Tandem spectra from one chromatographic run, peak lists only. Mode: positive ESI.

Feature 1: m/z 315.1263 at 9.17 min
mz: [105.0113, 125.1326, 149.0311, 149.0606, 175.1477, 194.2028, 257.2448, 258.2561, 259.7933, 275.2108, 275.2578, 276.2516, 313.2831]
intensity: [155, 105, 96, 999, 111, 168, 670, 123, 36, 105, 194, 176, 96]

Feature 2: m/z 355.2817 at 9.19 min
mz: [97.1007, 149.0965, 153.1316, 185.1853, 214.0956, 222.1196, 223.0569, 223.1646, 257.2518, 259.1966, 267.2080, 277.2164, 279.2068, 279.2335, 284.2686, 317.2118, 335.1964, 337.2184, 338.2772, 353.2581, 355.2771]
intensity: [59, 125, 94, 106, 113, 85, 80, 33, 92, 89, 61, 64, 68, 108, 64, 71, 71, 35, 40, 73, 999]

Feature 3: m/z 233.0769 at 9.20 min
mz: [191.8767, 233.0759]
intensity: [21, 999]

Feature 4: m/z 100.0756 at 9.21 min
mz: [96.6325, 100.0762]
intensity: [89, 999]

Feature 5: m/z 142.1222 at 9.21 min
mz: [141.0456, 141.1016, 141.8509, 142.0971, 142.1241]
intensity: [140, 83, 85, 148, 999]

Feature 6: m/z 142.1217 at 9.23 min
mz: [83.0710, 142.1244]
intensity: [236, 999]

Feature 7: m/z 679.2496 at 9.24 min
mz: [125.0981, 155.1431, 179.0565, 209.0845, 234.1860, 244.0383, 269.2376, 275.2132, 283.2520, 323.2761, 337.1057, 338.1082, 339.1324, 365.0566, 365.1341, 365.7518, 366.1395, 386.2087, 395.2944, 450.2908, 560.4324, 586.5275, 659.4713, 664.4785, 676.5507, 676.5922, 677.4856, 677.5326]
intensity: [55, 58, 89, 65, 53, 58, 80, 64, 82, 63, 711, 165, 87, 91, 999, 56, 319, 58, 78, 57, 56, 64, 65, 53, 95, 129, 54, 174]

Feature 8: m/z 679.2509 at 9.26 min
mz: [139.0712, 144.1015, 176.1376, 184.1368, 189.1100, 195.9885, 220.1429, 233.1566, 251.1625, 283.2643, 298.2422, 337.0992, 338.1136, 339.1189, 365.0844, 365.1323, 366.0575, 366.1417, 378.2900, 395.1247, 409.3145, 440.2836, 577.4233, 664.3994, 676.5240, 676.5748, 676.6168, 677.5013]
intensity: [55, 41, 59, 57, 57, 54, 57, 44, 49, 132, 42, 450, 206, 68, 117, 999, 43, 221, 44, 50, 59, 49, 66, 50, 57, 63, 55, 83]

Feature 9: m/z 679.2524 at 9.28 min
mz: [137.0922, 191.0837, 224.1269, 268.1899, 277.1415, 283.2574, 323.2830, 337.1059, 338.0661, 338.1010, 338.1208, 339.1059, 355.2970, 365.0649, 365.1315, 366.1093, 366.1400, 367.1331, 377.2504, 393.2554, 394.2750, 675.5224, 676.5135, 676.6138, 677.4152, 677.4714, 677.5107, 677.5629]
intensity: [34, 39, 32, 53, 38, 77, 80, 543, 63, 111, 82, 73, 33, 49, 999, 110, 225, 68, 38, 34, 38, 58, 81, 56, 41, 46, 101, 98]

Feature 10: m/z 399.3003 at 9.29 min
mz: [135.1117, 137.0890, 163.0457, 163.0695, 179.1194, 199.0801, 207.0957, 213.1476, 299.1614, 337.1510, 339.1076, 339.1805, 355.2120, 356.2234, 379.3187, 397.2906, 397.3509]
intensity: [728, 999, 614, 828, 428, 828, 656, 599, 599, 328, 799, 385, 471, 785, 642, 814, 828]

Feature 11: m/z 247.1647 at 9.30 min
mz: [124.0835, 186.2025, 189.0776, 220.1103, 247.1681]
intensity: [999, 205, 126, 130, 426]

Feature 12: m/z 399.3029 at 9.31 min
mz: [101.0999, 175.0797, 210.1788, 227.1195, 292.2190, 299.1658, 382.2187]
intensity: [403, 685, 999, 850, 417, 417, 507]

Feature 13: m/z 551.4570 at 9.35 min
mz: [97.0441, 99.0857, 125.0998, 149.1097, 165.1341, 171.0913, 173.1213, 174.1300, 177.1245, 189.1101, 190.1099, 195.1356, 239.2371, 242.2164, 252.2061, 266.2801, 277.2091, 278.2157, 279.2369, 295.1582, 295.2220, 296.2313, 297.2080, 346.3169, 352.2652, 379.3551, 409.2911, 551.4576]
intensity: [159, 153, 266, 168, 217, 319, 345, 177, 345, 999, 153, 423, 449, 156, 203, 168, 981, 229, 437, 162, 339, 200, 188, 153, 185, 429, 165, 269]

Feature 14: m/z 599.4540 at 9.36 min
mz: [97.0799, 139.1180, 155.1060, 163.1474, 171.1000, 213.1485, 233.1655, 269.2324, 277.2105, 297.2147, 297.2553, 297.2836, 298.2928, 315.2063, 317.1622, 317.2097, 318.1868, 320.2239, 323.2993, 324.2647, 324.2995, 331.1410, 365.1301, 421.3828, 423.0109, 426.2456, 533.1784, 599.4614]
intensity: [105, 81, 76, 66, 84, 66, 123, 85, 73, 120, 103, 290, 144, 66, 114, 310, 69, 81, 236, 67, 70, 81, 91, 99, 79, 87, 69, 999]

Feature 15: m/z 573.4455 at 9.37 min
mz: [97.0604, 102.9167, 109.1043, 171.1206, 173.1127, 189.0944, 189.1174, 205.1977, 225.1121, 233.0314, 241.1974, 261.0961, 265.2570, 277.2204, 295.2225, 297.2166, 317.2037, 319.2248, 337.0979, 338.0843, 339.0676, 365.1134, 365.1470, 400.3085, 405.3687, 559.3693, 571.4907, 573.4420]
intensity: [82, 58, 88, 109, 79, 124, 201, 65, 70, 57, 58, 174, 105, 160, 126, 73, 71, 61, 158, 72, 79, 99, 91, 79, 66, 70, 65, 999]

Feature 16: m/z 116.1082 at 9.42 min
mz: [100.6799, 116.1090]
intensity: [22, 999]

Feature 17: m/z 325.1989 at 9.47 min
mz: [135.1020, 206.1939, 213.0451, 250.1792, 261.8045, 264.2335, 267.1221, 285.3050, 309.1569, 323.1976, 323.2531, 323.3009, 325.1941]
intensity: [104, 102, 106, 131, 50, 27, 143, 87, 91, 152, 98, 91, 999]

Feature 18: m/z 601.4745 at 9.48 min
mz: [165.0211, 166.1786, 233.0843, 234.1248, 261.1063, 263.2306, 265.1783, 288.1684, 299.2244, 317.2116, 318.2205, 319.1368, 319.2287, 320.2348, 321.2321, 325.3354, 333.2247, 337.2218, 365.0284, 365.1098, 429.2704, 500.3661, 527.4093, 563.5148, 585.4669, 599.3610, 599.4618, 601.4775]
intensity: [18, 24, 17, 14, 19, 21, 17, 17, 15, 83, 22, 20, 195, 43, 28, 14, 21, 18, 20, 23, 22, 17, 17, 18, 15, 38, 231, 999]

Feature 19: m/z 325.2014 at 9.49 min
mz: [177.1318, 193.0917, 212.1060, 265.1240, 269.1351, 305.2365, 309.2067, 323.1845, 323.2668, 323.3036]
intensity: [500, 563, 584, 627, 670, 287, 372, 659, 478, 999]

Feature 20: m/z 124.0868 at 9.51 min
mz: [76.8355, 124.0866]
intensity: [36, 999]

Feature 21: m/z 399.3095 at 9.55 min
mz: [202.1702, 275.1620, 355.2082, 397.2647, 399.3058]
intensity: [87, 168, 90, 35, 999]

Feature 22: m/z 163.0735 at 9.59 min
mz: [105.0360, 106.0372, 122.0816, 163.0730]
intensity: [131, 137, 240, 999]

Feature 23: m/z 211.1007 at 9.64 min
mz: [91.0574, 105.0368, 114.0891, 147.1111, 149.0610, 150.0511, 151.0886]
intensity: [219, 203, 200, 44, 999, 130, 111]

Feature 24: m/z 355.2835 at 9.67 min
mz: [163.1588, 165.1238, 213.1314, 215.1429, 222.0505, 225.1430, 265.2584, 338.2450, 353.2360, 355.2815]
intensity: [79, 62, 62, 59, 97, 62, 20, 71, 105, 999]

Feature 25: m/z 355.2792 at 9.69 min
mz: [189.1113, 277.1919, 301.2258, 335.2882, 353.2388, 355.2778]
intensity: [159, 110, 90, 148, 120, 999]

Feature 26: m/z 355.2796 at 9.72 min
mz: [97.0723, 109.0531, 153.1344, 183.1371, 188.1454, 311.1359, 353.1808]
intensity: [489, 874, 479, 781, 500, 614, 999]

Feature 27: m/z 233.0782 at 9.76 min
mz: [232.9806, 233.0070, 233.0791, 233.2280]
intensity: [46, 31, 999, 14]

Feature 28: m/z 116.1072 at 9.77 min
mz: [115.1002, 116.0878, 116.1054]
intensity: [248, 206, 999]

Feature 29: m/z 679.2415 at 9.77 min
mz: [101.0609, 101.0925, 107.0859, 237.2164, 251.0533, 275.1806, 277.2147, 283.2692, 287.2921, 306.2289, 323.2805, 336.2635, 337.0261, 337.1075, 338.0667, 338.1070, 360.2716, 365.0284, 365.0858, 365.1334, 366.0955, 366.1413, 367.1464, 676.4138, 676.5997]
intensity: [42, 33, 40, 33, 34, 33, 53, 65, 33, 49, 33, 40, 73, 651, 49, 184, 40, 81, 119, 999, 66, 236, 32, 54, 53]

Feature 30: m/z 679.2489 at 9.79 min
mz: [221.1526, 283.2711, 323.3005, 337.1059, 338.0440, 338.1143, 365.1371, 366.0770, 366.1352, 367.1483]
intensity: [38, 45, 34, 406, 38, 91, 999, 35, 164, 32]

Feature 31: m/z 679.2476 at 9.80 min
mz: [283.2599, 337.1061, 338.1044, 365.0657, 365.1362, 366.1395, 367.1453]
intensity: [43, 550, 118, 59, 999, 147, 37]

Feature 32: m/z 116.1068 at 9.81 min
mz: [98.9523, 116.1073]
intensity: [176, 999]

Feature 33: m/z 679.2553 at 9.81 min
mz: [265.2456, 337.1046, 338.1058, 365.1341, 366.1420, 675.5388]
intensity: [30, 463, 104, 999, 248, 35]

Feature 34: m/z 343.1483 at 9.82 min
mz: [86.0610, 163.0270, 163.0491, 163.0768, 164.0652, 316.2023, 327.2163]
intensity: [111, 157, 100, 999, 262, 102, 68]

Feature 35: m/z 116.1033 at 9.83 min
mz: [115.9636, 116.0378, 116.0943, 116.1107]
intensity: [287, 50, 337, 999]

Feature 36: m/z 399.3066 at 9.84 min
mz: [165.1289, 233.0680, 312.2904, 337.1011, 374.1964, 379.2292, 399.3061]
intensity: [139, 134, 36, 100, 39, 109, 999]

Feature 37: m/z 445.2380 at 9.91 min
mz: [107.0528, 163.1359, 180.0694, 202.9511, 205.0181, 233.0740, 259.0374, 261.0969, 287.0977, 315.0547, 315.0935, 333.1068, 337.0956, 343.1793, 364.2899, 371.1556, 389.0987, 389.1370, 389.1577, 389.2032, 443.3235, 445.2353]
intensity: [123, 151, 130, 62, 54, 166, 59, 104, 73, 147, 92, 251, 83, 121, 99, 104, 26, 114, 102, 114, 407, 999]

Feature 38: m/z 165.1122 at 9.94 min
mz: [107.0588, 148.0885]
intensity: [877, 999]

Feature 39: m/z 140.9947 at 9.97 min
mz: [90.9459, 96.9693, 97.9707, 107.9504, 108.9484, 108.9575, 110.9379, 111.9610, 113.9638, 114.8622, 117.9326, 117.9609, 125.9635, 126.0199, 128.9492, 130.9703, 131.9728]
intensity: [637, 202, 868, 143, 312, 299, 173, 291, 329, 59, 139, 249, 148, 295, 211, 240, 999]

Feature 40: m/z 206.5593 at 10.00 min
mz: [95.0884, 105.0018, 105.0339, 106.0426, 106.9243, 125.9848, 126.9879, 132.9321, 143.9957, 161.9994, 162.0118, 166.9984, 171.1233, 179.0196, 185.0310, 199.0112, 200.9774]
intensity: [106, 173, 999, 192, 47, 239, 134, 70, 206, 111, 170, 45, 175, 106, 72, 111, 117]

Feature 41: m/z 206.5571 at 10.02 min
mz: [81.0332, 84.9513, 105.0320, 106.0418, 125.9893, 136.9605, 141.9645, 144.0015, 161.9857, 162.0116, 184.9489, 200.9619, 202.9954]
intensity: [110, 142, 999, 144, 133, 92, 65, 94, 37, 270, 71, 150, 94]

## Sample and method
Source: Homo sapiens
Acquired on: maXis
Method: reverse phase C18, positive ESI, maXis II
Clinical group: deceased
Material: skin swab
Extract: 80% methanol
Treatment: decomposition of donor body outdoors
Study: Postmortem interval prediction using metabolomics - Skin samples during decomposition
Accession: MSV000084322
